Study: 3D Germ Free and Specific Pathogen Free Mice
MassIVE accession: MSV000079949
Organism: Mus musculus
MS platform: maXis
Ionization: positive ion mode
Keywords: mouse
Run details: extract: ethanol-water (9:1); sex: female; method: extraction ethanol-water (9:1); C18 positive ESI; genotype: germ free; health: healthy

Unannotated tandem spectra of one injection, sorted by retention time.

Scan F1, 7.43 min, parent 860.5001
mid-size peaks (5-30%) | 124.9074, 125.0008, 161.1014, 167.0118, 191.0697, 203.0648, 228.1144, 239.1030, 278.1596, 335.1661, 341.2992, 351.2656, 361.1247, 461.2589, 478.3244, 478.3635, 530.2575, 546.3543, 567.2643, 588.3548, 666.4390, 678.8792, 684.0373, 714.4335, 737.3875, 805.3726, 808.4783, 808.5178, 824.4934, 844.5093, 857.5474, 858.4501, 858.5045, 858.5952, 860.4999
big peaks (30-100%) | 184.0737

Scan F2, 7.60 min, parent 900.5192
mid-size peaks (5-30%) | 81.0738, 86.0993, 87.0305, 124.9987, 142.1754, 183.0797, 185.0744, 222.0875, 228.1057, 249.1127, 266.0868, 271.1300, 403.1906, 449.3342, 451.8642, 466.3710, 496.3380, 508.3807, 516.1416, 561.2798, 582.0417, 585.4083, 586.3033, 646.3990, 682.4066, 719.4642, 727.3824, 757.4578, 787.4003, 848.5052, 880.4742, 880.5638, 896.4780, 898.4865, 900.5184
big peaks (30-100%) | 184.0733

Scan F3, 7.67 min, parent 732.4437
small peaks (0-5%) | 86.0965, 90.0268, 98.9871, 100.0361, 121.0983, 123.0817, 125.0056, 125.0967, 127.1528, 133.0957, 136.9275, 154.0936, 168.9549, 174.8519, 203.1192, 221.1201, 250.0458, 298.2776, 324.1414, 325.1980, 383.1927, 410.1865, 477.3611, 479.3393, 496.3300, 499.3347, 519.1456, 537.3929, 571.4448, 589.5046, 714.4302, 730.4250, 730.4789
mid-size peaks (5-30%) | 185.0773, 732.4459
big peaks (30-100%) | 184.0736

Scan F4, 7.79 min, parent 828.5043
mid-size peaks (5-30%) | 85.9047, 89.0409, 97.0326, 97.0620, 113.1331, 138.0529, 150.1922, 168.0873, 185.0731, 186.0799, 197.0900, 223.1044, 226.8732, 243.1342, 277.1659, 280.1590, 287.1358, 310.0705, 313.2675, 314.2757, 367.3312, 373.1949, 497.3388, 515.3600, 526.2473, 533.3851, 542.2731, 555.3587, 617.4528, 648.5131, 670.4734, 769.4248, 810.4836, 826.4922, 828.5062
big peaks (30-100%) | 184.0733

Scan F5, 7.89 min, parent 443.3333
small peaks (0-5%) | 118.0850, 137.1480, 167.0836, 174.0041, 205.1947, 235.0474, 243.0070, 269.0615, 403.1379
mid-size peaks (5-30%) | 86.0926, 105.0699, 105.1066, 119.0872, 129.0715, 131.0028, 132.9943, 135.0424, 165.8705, 168.0202, 174.9861, 182.9960, 184.0732, 187.0056, 187.0735, 197.1317, 211.0563, 216.1345, 227.1156, 241.9762, 265.0626, 270.1451, 291.2394, 302.2515, 311.1809, 367.0414
big peaks (30-100%) | 443.3326

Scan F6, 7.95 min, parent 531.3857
mid-size peaks (5-30%) | 85.0299, 109.0622, 143.0155, 184.0798, 210.9727, 235.1269, 266.0736, 291.2838, 292.1733, 307.0293, 320.1695, 322.1573, 325.0466, 335.1734, 339.9798, 362.1758, 367.1942, 395.3139, 396.2037, 416.1776, 425.2044, 441.1988, 441.2364, 443.2555, 454.2459, 457.3439, 462.2928, 463.7642, 473.1866, 477.2773, 485.3058, 497.9109, 506.3564, 529.1929, 529.3503
big peaks (30-100%) | 531.3854

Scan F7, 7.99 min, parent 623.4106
small peaks (0-5%) | 99.1174, 142.9371, 280.1126, 286.7488, 310.2282, 341.3086, 343.3199, 425.2676, 487.3269, 535.2970
mid-size peaks (5-30%) | 86.0971, 98.9829, 125.0000, 147.8120, 157.0960, 173.0799, 185.0776, 206.8842, 211.1230, 242.2858, 292.3026, 305.2070, 311.2534, 359.0729, 439.3466, 449.3069, 481.3539, 482.3515, 484.8901, 562.3421, 605.3864, 620.4304, 621.1039, 621.4190, 623.4126
big peaks (30-100%) | 184.0736

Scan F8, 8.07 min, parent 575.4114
mid-size peaks (5-30%) | 155.1069, 178.1245, 184.0710, 185.0838, 189.0860, 207.0275, 211.0598, 213.1094, 221.0520, 239.1251, 241.1396, 245.2377, 253.8857, 276.1647, 279.0627, 307.2564, 333.2481, 352.8404, 357.1212, 359.2166, 363.1873, 371.2744, 386.0540, 391.1796, 397.3448, 437.3293, 456.9708, 461.2728, 471.9862, 478.3168, 540.2026, 558.2870, 559.3348, 567.8623, 573.3658
big peaks (30-100%) | 575.4134

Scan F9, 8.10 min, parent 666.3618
mid-size peaks (5-30%) | 95.0458, 113.0572, 126.0544, 134.9088, 137.0599, 139.0757, 142.0617, 143.0348, 153.1646, 163.1708, 204.0845, 227.0023, 241.1056, 241.9706, 267.2641, 311.1466, 311.2203, 311.2505, 313.1520, 341.3102, 371.1823, 395.3182, 440.3356, 472.1847, 477.3563, 482.3540, 486.3538, 620.3321, 646.3444, 646.4152, 654.3641, 663.3853, 663.4753, 664.3415
big peaks (30-100%) | 184.0731, 481.3510

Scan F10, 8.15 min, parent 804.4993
mid-size peaks (5-30%) | 95.1019, 124.9986, 170.1114, 173.0145, 187.0819, 198.0569, 201.1433, 203.0763, 203.1414, 231.0995, 237.1583, 255.1919, 297.1827, 313.2788, 358.1769, 375.2448, 394.2437, 411.3015, 427.3099, 443.7663, 447.2950, 451.0201, 451.3738, 452.3400, 455.3270, 486.1164, 504.3816, 518.3068, 592.4075, 643.4409, 661.4384, 744.2430, 745.4338, 776.5491, 804.4977
big peaks (30-100%) | 184.0725

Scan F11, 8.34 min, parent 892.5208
mid-size peaks (5-30%) | 155.0125, 157.1159, 173.1218, 175.1126, 185.0747, 204.0889, 253.1194, 256.1010, 301.1815, 331.1751, 341.3018, 356.9403, 377.3000, 379.3415, 381.2410, 403.2223, 465.4354, 504.3725, 559.2117, 578.3593, 611.1518, 672.5249, 673.5142, 686.4835, 689.4830, 707.4800, 779.6100, 834.4581, 866.7372, 872.4881, 877.5447, 888.5670, 889.5995, 890.3102, 892.5111
big peaks (30-100%) | 184.0728

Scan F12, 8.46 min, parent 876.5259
mid-size peaks (5-30%) | 99.1033, 155.0097, 185.0803, 197.0980, 209.0911, 215.1096, 233.1372, 290.0766, 311.2570, 313.2668, 363.1781, 390.2035, 391.2448, 517.3810, 540.3805, 563.0007, 571.2946, 577.2921, 601.3954, 676.6475, 693.4714, 737.4863, 757.5866, 816.4540, 817.4570, 818.4793, 819.4756, 820.4795, 856.5464, 872.5590, 873.3840, 874.5198, 874.5715, 874.7316
big peaks (30-100%) | 184.0728, 341.3066

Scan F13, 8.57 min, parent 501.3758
small peaks (0-5%) | 174.0962, 237.0269, 244.7614, 440.1060
mid-size peaks (5-30%) | 95.0128, 136.0308, 166.9735, 173.0382, 177.0515, 181.0172, 184.0762, 191.0233, 208.0812, 215.9567, 225.0239, 249.0123, 264.2816, 264.9564, 267.1157, 293.0680, 306.9913, 307.1028, 326.7874, 333.2550, 342.8340, 376.0541, 381.2994, 384.2318, 396.2080, 453.3317, 457.2721, 458.3780, 471.3511, 499.3775
big peaks (30-100%) | 501.3770

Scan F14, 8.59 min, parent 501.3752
mid-size peaks (5-30%) | 133.0955, 149.1370, 158.1593, 168.0747, 182.8942, 191.1003, 193.0342, 210.0155, 221.1139, 230.1217, 233.1077, 235.1089, 243.1191, 247.1370, 252.8857, 257.2509, 272.2080, 280.1894, 281.0718, 304.9989, 310.1760, 333.2333, 334.2465, 359.3408, 367.0499, 399.2607, 401.4403, 411.2656, 425.2664, 441.3581, 444.1144, 458.2930, 469.3681, 481.3733, 492.4575
big peaks (30-100%) | 501.3782

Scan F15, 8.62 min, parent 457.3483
small peaks (0-5%) | 211.0049, 309.0674, 399.3285, 411.2941, 430.3485, 436.2574, 453.2813
mid-size peaks (5-30%) | 121.1048, 125.0055, 169.0323, 175.1629, 184.0090, 184.0725, 198.9562, 247.1153, 255.0590, 273.0681, 297.1729, 311.1853, 313.2717, 325.2157, 333.8471, 337.2736, 339.2918, 360.2119, 432.1649, 432.4583, 441.2497
big peaks (30-100%) | 457.3480

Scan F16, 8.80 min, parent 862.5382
mid-size peaks (5-30%) | 87.0990, 95.0883, 115.9798, 123.0460, 162.8659, 168.1363, 173.0929, 175.1467, 185.9931, 198.1016, 233.1437, 273.3337, 299.2023, 317.2044, 321.1305, 341.3082, 369.0286, 421.2739, 441.6832, 507.3902, 565.2729, 587.4028, 605.4154, 605.5458, 641.5175, 657.4685, 668.4420, 674.5012, 703.4791, 721.4875, 823.5681, 844.4874, 859.5214, 859.5869, 862.5474
big peaks (30-100%) | 184.0720

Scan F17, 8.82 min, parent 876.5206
mid-size peaks (5-30%) | 124.9983, 153.1322, 158.9950, 160.1149, 163.1094, 216.1111, 235.1572, 245.2308, 273.1856, 302.1823, 312.2584, 313.1723, 341.3064, 342.3734, 353.9454, 355.2856, 384.2115, 400.2057, 422.2905, 433.3504, 434.2075, 481.3765, 489.4437, 508.7832, 526.3082, 639.4930, 655.4919, 691.5154, 705.5768, 818.4694, 857.5607, 873.5700, 874.4681, 874.6089, 876.5253
big peaks (30-100%) | 184.0739

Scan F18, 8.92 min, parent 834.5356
small peaks (0-5%) | 86.0982, 95.9879, 97.0718, 107.0866, 186.0809, 219.0993, 302.1031, 315.1879, 315.2232, 334.2096, 342.3060, 343.3190, 357.2481, 369.2831, 379.1902, 392.2791, 431.2305, 447.3073, 451.3398, 466.3597, 536.4056, 611.4512, 651.5387, 674.3652, 691.4188, 691.5151, 700.3964, 813.6015, 814.5430
mid-size peaks (5-30%) | 185.0740, 313.2811, 341.3040, 830.5458, 831.5566, 832.5612
big peaks (30-100%) | 184.0733

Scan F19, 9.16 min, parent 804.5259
mid-size peaks (5-30%) | 128.1070, 146.9818, 184.0439, 185.0768, 193.0452, 217.1590, 263.0798, 269.2219, 313.2856, 313.8452, 339.2915, 402.7916, 443.2518, 445.3342, 546.3551, 581.4856, 610.4006, 613.4318, 617.5229, 621.4797, 622.4595, 623.4586, 623.4901, 663.6256, 683.5029, 697.4282, 745.4461, 746.4757, 747.4622, 749.4389, 750.7109, 759.4506, 787.5622, 801.4899, 804.5184
big peaks (30-100%) | 184.0724

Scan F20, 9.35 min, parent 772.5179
mid-size peaks (5-30%) | 91.0668, 97.0972, 121.0629, 122.0732, 143.9464, 166.0625, 171.1135, 185.0732, 186.1204, 204.0853, 237.0754, 252.9799, 255.0519, 313.2750, 357.2629, 362.2700, 386.2704, 396.3181, 420.1935, 435.3100, 449.3569, 495.4164, 514.2581, 517.3833, 532.3982, 539.3835, 604.6179, 613.4777, 614.4770, 627.5219, 631.4921, 631.6141, 632.5698, 634.5862, 722.3663
big peaks (30-100%) | 184.0717

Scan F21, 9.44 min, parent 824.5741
mid-size peaks (5-30%) | 54.0329, 124.9990, 140.0663, 147.9810, 160.0620, 175.1071, 185.0739, 186.0852, 213.1668, 219.1021, 231.1627, 242.1927, 279.2113, 322.8316, 337.2835, 372.7915, 385.2701, 386.2706, 431.3623, 445.1445, 542.1709, 642.5412, 646.4878, 665.5099, 668.4773, 687.4567, 743.2662, 768.5664, 782.5533, 799.8192, 805.5299, 821.4501, 822.4417, 822.5206, 824.5660
big peaks (30-100%) | 184.0729

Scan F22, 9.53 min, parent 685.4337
mid-size peaks (5-30%) | 89.0579, 98.1087, 109.0976, 133.0862, 155.1066, 183.0285, 184.0719, 207.0157, 211.1432, 212.9669, 233.9853, 246.0847, 265.2558, 273.1663, 282.2793, 300.2886, 300.7814, 313.2642, 314.2747, 315.1563, 319.2317, 324.1513, 342.3113, 353.3067, 364.2519, 394.8241, 447.2782, 598.2227, 619.4256, 629.4695, 644.3539, 654.4548, 678.1288, 680.4602, 683.4394
big peaks (30-100%) | 685.4324

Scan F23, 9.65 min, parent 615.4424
mid-size peaks (5-30%) | 87.0415, 89.0578, 165.0881, 169.8444, 173.0850, 177.1174, 183.0983, 209.1203, 214.0763, 235.1360, 239.0877, 248.2472, 249.0779, 256.7629, 299.1116, 307.0327, 311.2934, 319.2027, 335.2862, 379.3064, 401.3318, 454.1907, 460.9857, 471.2729, 472.8882, 480.3264, 511.3291, 551.1833, 573.3883, 575.3272, 583.2885, 583.5046, 609.3983, 609.7762, 613.4072
big peaks (30-100%) | 615.4442

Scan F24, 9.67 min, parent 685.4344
small peaks (0-5%) | 102.0700, 133.0907, 149.1125, 157.1208, 162.9750, 184.0747, 185.0753, 245.1407, 265.2474, 269.1563, 287.3043, 293.3025, 295.1472, 296.9702, 298.2939, 300.3195, 301.2711, 310.3156, 375.2484, 398.2321, 399.0381, 454.1950, 483.3503, 496.2714, 497.2724, 552.3307, 553.3240, 609.3958, 655.4619, 660.4459, 665.5465, 666.6598, 667.6489, 681.2328, 683.4427
big peaks (30-100%) | 685.4361

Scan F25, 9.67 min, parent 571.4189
mid-size peaks (5-30%) | 89.0672, 140.0712, 184.8860, 207.1415, 218.0560, 246.2188, 247.2023, 251.1402, 255.0616, 263.1214, 284.0319, 284.3268, 285.2795, 305.1582, 312.3269, 339.1776, 342.7785, 347.2535, 347.2832, 371.1816, 377.2110, 382.8026, 425.2412, 425.3273, 429.8612, 456.3327, 478.3375, 527.3287, 534.2717, 537.8524, 543.3894, 568.5572, 569.3116, 569.4728, 569.5532
big peaks (30-100%) | 571.4139

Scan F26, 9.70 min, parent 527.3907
mid-size peaks (5-30%) | 139.1436, 143.0014, 145.1033, 146.1059, 163.1478, 171.1216, 184.9004, 209.1521, 243.1252, 252.9330, 256.2538, 268.2605, 278.9495, 300.9885, 303.0959, 343.1764, 349.2348, 351.2101, 359.1710, 371.2433, 387.1714, 407.1157, 439.7181, 445.0824, 452.3418, 469.2172, 474.5630, 480.3443, 483.4425, 485.3457, 488.3238, 489.2950, 521.3890, 524.5621, 525.8194
big peaks (30-100%) | 527.3920

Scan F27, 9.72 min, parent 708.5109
mid-size peaks (5-30%) | 98.9869, 184.1005, 185.0744, 186.0774, 221.0813, 229.2209, 237.1463, 341.3046, 342.2169, 350.1976, 350.2619, 369.2451, 482.0580, 496.2663, 551.7488, 552.3337, 553.3317, 561.2776, 591.4406, 607.4728, 609.4070, 610.3956, 661.5992, 663.9611, 665.4708, 665.5318, 705.3776, 705.8528, 708.5169
big peaks (30-100%) | 184.0727, 495.2645, 551.3267, 607.3913, 608.3937, 663.4548, 664.4576

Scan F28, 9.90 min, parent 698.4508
mid-size peaks (5-30%) | 88.0533, 117.0914, 168.1029, 175.1626, 192.1347, 200.1271, 201.1207, 203.1281, 222.1079, 223.1609, 230.1395, 233.1802, 258.1600, 261.1690, 261.1967, 294.9389, 308.2945, 310.0742, 312.2552, 316.2068, 340.2915, 342.1936, 364.2614, 430.2983, 487.3163, 509.8201, 563.3795, 603.4233, 626.8091, 655.4518
big peaks (30-100%) | 87.0440, 145.0871, 229.1425, 339.2899, 561.5267, 698.4529

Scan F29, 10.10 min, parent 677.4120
mid-size peaks (5-30%) | 81.0310, 236.7427, 243.2867, 253.8066, 276.7993, 281.1921, 335.2106, 342.7646, 363.1797, 417.2579, 439.2110, 441.4420, 442.8631, 443.2397, 495.3515, 510.1892, 511.0921, 535.5234, 551.4133, 552.3297, 555.1212, 561.6598, 608.3834, 618.4180, 629.6055, 631.4274, 632.4017, 635.0034, 675.4669, 675.5992
big peaks (30-100%) | 495.2639, 551.3269, 607.3883, 663.4561, 664.4586, 677.4087

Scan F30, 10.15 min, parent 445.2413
mid-size peaks (5-30%) | 92.1036, 98.9887, 133.0998, 133.9681, 144.0061, 149.0421, 155.9890, 162.9915, 167.0580, 185.9686, 209.0770, 226.1221, 235.1725, 240.0567, 264.0992, 289.1806, 301.1812, 341.1792, 342.9954, 345.9137, 349.2416, 353.6838, 357.1878, 385.2566, 389.8861, 399.2957, 400.2277, 401.2404, 402.4199, 418.1302, 443.2783
big peaks (30-100%) | 399.2384, 443.3260, 445.2401

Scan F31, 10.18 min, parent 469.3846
small peaks (0-5%) | 202.0266, 213.9194, 267.0895, 288.7382, 333.0769, 384.4457, 385.1866, 407.1595, 407.3876, 414.3588, 429.9643, 441.3157, 466.8473, 467.3628, 467.7755
mid-size peaks (5-30%) | 76.0321, 86.9321, 109.0996, 123.1188, 151.1488, 217.9592, 227.1308, 247.0086, 284.8131, 313.3204, 331.9424, 426.0369, 426.3652
big peaks (30-100%) | 469.3863

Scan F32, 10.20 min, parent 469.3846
mid-size peaks (5-30%) | 127.8775, 163.9205, 175.0048, 242.8400, 286.1937, 303.8645, 363.2625, 425.2825, 425.3481, 438.3518, 456.6982, 463.3750, 464.7067, 466.5383, 467.3029
big peaks (30-100%) | 469.3870

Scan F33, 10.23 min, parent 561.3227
mid-size peaks (5-30%) | 81.0433, 98.9195, 120.9951, 139.0777, 140.9595, 152.9085, 162.0121, 162.0551, 165.0881, 178.1321, 184.0706, 190.8994, 207.8831, 246.8523, 282.2824, 284.8130, 285.0982, 285.2392, 309.3254, 313.2256, 358.7940, 378.0840, 504.2784, 515.3237, 522.2921, 527.3743, 540.3353, 541.3708, 558.3976, 558.4475, 558.7038, 559.2913, 559.5687
big peaks (30-100%) | 559.3786, 559.5195, 561.3225

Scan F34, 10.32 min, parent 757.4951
mid-size peaks (5-30%) | 87.0448, 104.0722, 157.1180, 167.0507, 200.1228, 203.1254, 203.1531, 229.1405, 229.1699, 237.1465, 251.1596, 261.1696, 262.1908, 302.2074, 316.2022, 319.2068, 339.2844, 375.7422, 420.3250, 434.7887, 441.2622, 548.3738, 573.3608, 591.6199, 597.4897, 612.8738, 615.5538, 639.4930, 671.4428, 704.6022, 716.5458, 754.0068, 754.0552, 754.5015, 757.4960
big peaks (30-100%) | 184.0724

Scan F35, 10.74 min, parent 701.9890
big peaks (30-100%) | 89.0637, 115.0742, 118.0940, 157.1208, 177.1259, 188.9331, 192.0993, 200.1231, 206.1364, 206.1591, 215.1696, 216.9338, 233.1843, 233.9099, 234.0680, 261.1781, 261.7149, 264.1776, 265.2416, 311.2662, 339.2891, 339.3799, 359.2433, 421.1653, 446.8001, 551.0262, 563.5515, 601.3920, 646.6028, 661.0533, 680.4878, 686.1049, 698.4357, 698.9536, 699.9797, 700.0776

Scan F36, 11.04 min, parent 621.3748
mid-size peaks (5-30%) | 201.0135, 229.1815, 236.2316, 239.1245, 254.9822, 264.2839, 281.2080, 282.2758, 288.9543, 290.8259, 310.8200, 314.1853, 315.1805, 323.1427, 345.1157, 371.1969, 415.2332, 435.2688, 465.3365, 467.2423, 513.4214, 537.3314, 538.7931, 551.1599, 555.3716, 557.6377, 565.3579, 573.3602, 604.6085, 606.5359, 618.4065, 618.9009, 619.4539
big peaks (30-100%) | 313.1794, 553.3885, 619.3675

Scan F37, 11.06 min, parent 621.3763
mid-size peaks (5-30%) | 107.9669, 134.9987, 148.9355, 160.0419, 189.1103, 203.0905, 216.9275, 229.1065, 242.9082, 264.2675, 268.1205, 284.8065, 285.1689, 290.9414, 312.3361, 314.1756, 316.1984, 341.1907, 342.7198, 484.1288, 490.4520, 538.9781, 554.3935, 555.4388, 561.0419, 561.5458, 561.8662, 563.3798, 573.3411, 583.4474, 584.3073, 618.4136, 619.4617
big peaks (30-100%) | 313.1793, 553.3881, 619.3655

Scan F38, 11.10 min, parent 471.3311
mid-size peaks (5-30%) | 135.9684, 141.0896, 179.1421, 184.8864, 190.0493, 205.0815, 213.0107, 229.9801, 244.1649, 264.2355, 271.8705, 273.1404, 315.2204, 333.3061, 342.7755, 358.0572, 392.1631, 416.2271, 425.2872, 468.4214, 468.5247, 469.3253, 469.3898
big peaks (30-100%) | 471.3296

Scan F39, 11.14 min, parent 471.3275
mid-size peaks (5-30%) | 80.9539, 111.0454, 161.0243, 198.9222, 201.0587, 206.8984, 216.1581, 216.7869, 218.9464, 249.1282, 257.1007, 285.2124, 287.1628, 301.2435, 381.0079, 397.2885, 409.1916, 425.3273, 465.4824, 465.9028, 466.4779, 468.0635, 468.3603, 469.3984
big peaks (30-100%) | 471.3295

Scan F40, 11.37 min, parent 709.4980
mid-size peaks (5-30%) | 90.9740, 91.0024, 117.0914, 147.0854, 175.1389, 184.0815, 224.1092, 228.8717, 276.9443, 292.8160, 293.9736, 319.2348, 325.2151, 353.1871, 363.1790, 370.9482, 389.9572, 405.2205, 407.1917, 437.2079, 505.0066, 505.0825, 514.2733, 576.8972, 586.3029, 607.3932, 621.4111, 638.6495, 641.1135, 643.5098, 644.5103, 693.4802, 707.5380, 707.8818
big peaks (30-100%) | 641.5117, 642.5165
